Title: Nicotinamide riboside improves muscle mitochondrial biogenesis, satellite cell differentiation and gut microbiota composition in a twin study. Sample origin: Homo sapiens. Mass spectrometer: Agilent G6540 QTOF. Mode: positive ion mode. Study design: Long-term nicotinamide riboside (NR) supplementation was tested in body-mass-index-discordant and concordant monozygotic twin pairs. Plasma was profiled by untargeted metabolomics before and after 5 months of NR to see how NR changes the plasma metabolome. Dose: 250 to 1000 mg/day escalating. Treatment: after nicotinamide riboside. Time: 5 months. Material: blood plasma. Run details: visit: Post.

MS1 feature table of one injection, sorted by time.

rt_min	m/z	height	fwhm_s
0.86	528.433	4.3e2	25
0.88	392.250	7.3e2	4
0.88	142.097	5.6e2	18
0.88	289.293	5.4e2	18
0.88	107.070	5.3e2	4
0.88	88.932	4.7e2	4
0.88	213.197	4.5e2	4
0.88	133.084	3.5e2	7
0.88	299.307	3.3e2	6
0.89	138.092	7.2e2	2
0.89	454.371	6.4e2	20
0.89	300.289	5.3e2	10
0.89	392.245	5.0e2	7
0.89	325.199	4.5e2	5
0.89	89.060	4.2e2	9
0.89	328.912	4.1e2	4
0.90	309.299	5.2e2	9
0.90	710.207	5.1e2	12
0.90	277.861	5.1e2	14
0.90	304.892	4.8e2	20
0.90	169.134	4.6e2	13
0.90	429.340	3.9e2	5
0.91	410.348	5.7e2	19
0.91	318.886	5.7e2	6
0.91	216.196	5.4e2	10
0.91	234.099	5.3e2	17
0.91	224.177	4.0e2	6
0.91	117.102	3.4e2	6
0.92	172.098	5.5e2	9
0.92	199.181	4.9e2	16
0.92	150.112	4.2e2	13
0.92	170.128	3.8e2	7
0.92	372.346	3.6e2	8
0.92	498.395	3.6e2	6
0.93	272.229	6.7e2	3
0.93	708.502	5.3e2	21
0.93	244.264	4.7e2	12
0.93	352.319	3.7e2	7
0.93	680.515	3.4e2	15
0.94	111.091	7.7e2	7
0.94	236.938	7.0e2	16
0.94	228.232	4.8e2	4
0.94	338.286	3.8e2	4
0.94	239.082	3.7e2	8
0.95	453.344	6.8e2	9
0.95	257.221	5.4e2	6
0.95	334.305	5.1e2	19
0.95	364.309	4.3e2	4
0.95	645.488	4.2e2	6
0.95	290.106	4.0e2	5
0.95	261.888	3.6e2	14
0.95	209.161	3.5e2	4
0.96	109.076	7.3e2	16
0.96	139.963	4.8e2	21
0.96	208.170	4.5e2	10
0.96	494.813	3.9e2	8
0.96	211.168	3.8e2	5
0.96	583.375	3.7e2	6
0.96	369.344	3.4e2	7
0.97	381.344	6.0e2	3
0.97	283.175	5.1e2	4
0.97	243.133	4.0e2	11
0.97	200.130	3.6e2	4
0.98	325.204	6.3e2	4
0.98	119.090	3.8e2	6
0.99	195.187	6.3e2	5
0.99	214.184	4.8e2	4
0.99	710.200	4.4e2	6
0.99	659.515	4.3e2	16
0.99	145.076	4.0e2	12
1.00	466.375	5.5e2	7
1.00	176.143	5.4e2	15
1.00	223.215	4.4e2	4
1.00	173.129	3.8e2	7
1.00	547.399	3.4e2	6
1.01	511.411	5.3e2	2
1.01	272.255	3.8e2	8
1.01	118.123	3.8e2	7
1.02	156.113	6.6e2	10
1.02	349.291	3.7e2	9
1.02	245.194	3.5e2	9
1.02	335.277	3.4e2	5
1.03	127.086	6.6e2	26
1.03	279.159	5.1e2	8
1.03	100.112	4.5e2	14
1.03	680.506	3.8e2	7
1.04	136.051	5.8e2	7
1.04	251.184	5.8e2	7
1.04	208.135	4.8e2	7
1.04	223.991	4.3e2	5
1.05	378.327	6.2e2	12
1.05	498.404	4.6e2	6
1.05	318.888	4.5e2	9
1.05	184.988	4.3e2	6
1.05	542.428	4.1e2	10
1.05	354.341	4.0e2	9
1.05	308.859	4.0e2	15
1.06	209.164	7.1e2	8
1.06	225.158	4.0e2	9
1.07	356.193	5.5e2	10
